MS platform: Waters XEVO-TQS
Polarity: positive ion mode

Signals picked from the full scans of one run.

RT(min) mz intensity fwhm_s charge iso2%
0.93 99.804 9.4e6 29 - -
0.93 100.060 9.2e6 29 - -
0.93 99.868 7.5e6 29 - -
0.93 99.740 7.4e6 31 - -
0.93 102.942 7.4e6 8 - -
0.93 103.006 6.8e6 18 - -
0.93 103.070 6.6e6 12 - -
0.93 99.676 6.4e6 53 - -
0.93 86.932 5.3e6 45 - -
0.93 111.331 4.8e6 41 - -
0.93 130.479 4.4e6 18 - -
0.93 103.134 4.4e6 8 - -
0.97 100.188 1.0e7 18 - -
0.97 100.252 9.3e6 27 - -
0.97 99.932 7.8e6 31 - -
0.97 165.508 7.7e6 27 - -
0.97 87.188 6.5e6 49 - -
0.97 102.878 6.0e6 16 - -
0.97 87.060 5.5e6 39 - -
0.97 87.124 5.1e6 24 - -
0.97 161.154 4.6e6 45 - -
0.97 161.346 3.6e6 27 - -
1.00 84.178 4.9e6 14 - -
1.00 160.770 4.4e6 37 - -
1.04 102.174 6.8e6 43 - -
1.04 101.789 6.4e6 47 - -
1.04 102.238 4.9e6 45 - -
1.04 161.410 4.2e6 22 - -
1.07 268.540 1.1e8 8 - -
1.07 267.515 9.7e7 8 - -
1.07 268.604 9.4e7 8 - -
1.07 135.987 6.4e7 8 - -
1.07 135.923 6.3e7 8 - -
1.07 268.668 6.2e7 8 - -
1.07 136.051 6.2e7 8 - -
1.07 136.179 6.1e7 8 - -
1.07 136.115 6.0e7 8 - -
1.07 136.243 5.8e7 8 - -
1.07 135.859 5.6e7 8 - -
1.07 135.731 5.5e7 8 - -
1.07 136.307 5.3e7 8 - -
1.07 135.795 5.1e7 8 - -
1.07 135.667 4.9e7 8 - -
1.07 268.924 4.8e7 8 - -
1.07 269.116 4.6e7 8 - -
1.07 269.052 4.5e7 8 - -
1.07 268.732 4.3e7 8 - -
1.07 268.988 4.3e7 8 - -
1.07 269.244 4.3e7 8 - -
1.07 135.603 4.1e7 8 - -
1.07 268.796 4.0e7 8 - -
1.07 268.860 3.9e7 8 - -
1.07 269.180 3.9e7 8 - -
1.07 136.371 3.9e7 8 - -
1.07 269.308 3.8e7 8 - -
1.07 269.436 3.1e7 8 - -
1.07 135.539 3.1e7 8 - -
1.07 269.372 2.8e7 8 - -
1.07 136.435 2.5e7 6 - -
1.07 269.500 2.2e7 8 - -
1.07 269.564 1.9e7 6 - -
1.07 135.474 1.5e7 10 - -
1.07 130.928 1.4e7 59 - -
1.07 131.248 1.3e7 57 - -
1.07 131.312 1.2e7 41 - -
1.07 130.800 1.1e7 69 - -
1.07 130.608 9.5e6 63 - -
1.07 130.672 9.0e6 55 - -
1.07 130.543 8.3e6 51 - -
1.07 161.218 6.1e6 57 - -
1.07 111.203 5.9e6 53 - -
1.07 270.525 5.8e6 10 - -
1.07 160.962 4.7e6 45 - -
1.07 177.035 3.5e6 16 - -
1.10 130.864 1.2e7 55 - -
1.10 101.853 6.9e6 37 - -
1.10 102.046 5.7e6 59 - -
1.10 86.740 4.7e6 47 - -
1.10 143.031 4.4e6 20 - -
1.10 399.351 4.2e6 18 - -
1.10 142.711 3.2e6 16 - -
1.14 151.932 3.2e7 10 - -
1.14 152.189 3.2e7 8 - -
1.14 151.996 3.2e7 10 - -
1.14 152.060 3.1e7 12 - -
1.14 151.804 3.0e7 6 - -
1.14 151.868 2.9e7 12 - -
1.14 152.253 2.8e7 12 - -
1.14 151.740 2.8e7 8 - -
1.14 152.124 2.6e7 20 - -
1.14 152.317 2.4e7 10 - -
1.14 151.676 2.3e7 10 - -
1.14 151.612 2.0e7 14 - -
1.14 152.381 2.0e7 8 - -
1.14 151.548 2.0e7 12 - -
1.14 152.445 1.4e7 8 - -
1.14 130.736 1.1e7 59 - -
1.14 151.484 1.1e7 10 - -
1.14 271.229 8.6e6 10 - -
1.14 270.781 8.4e6 14 - -
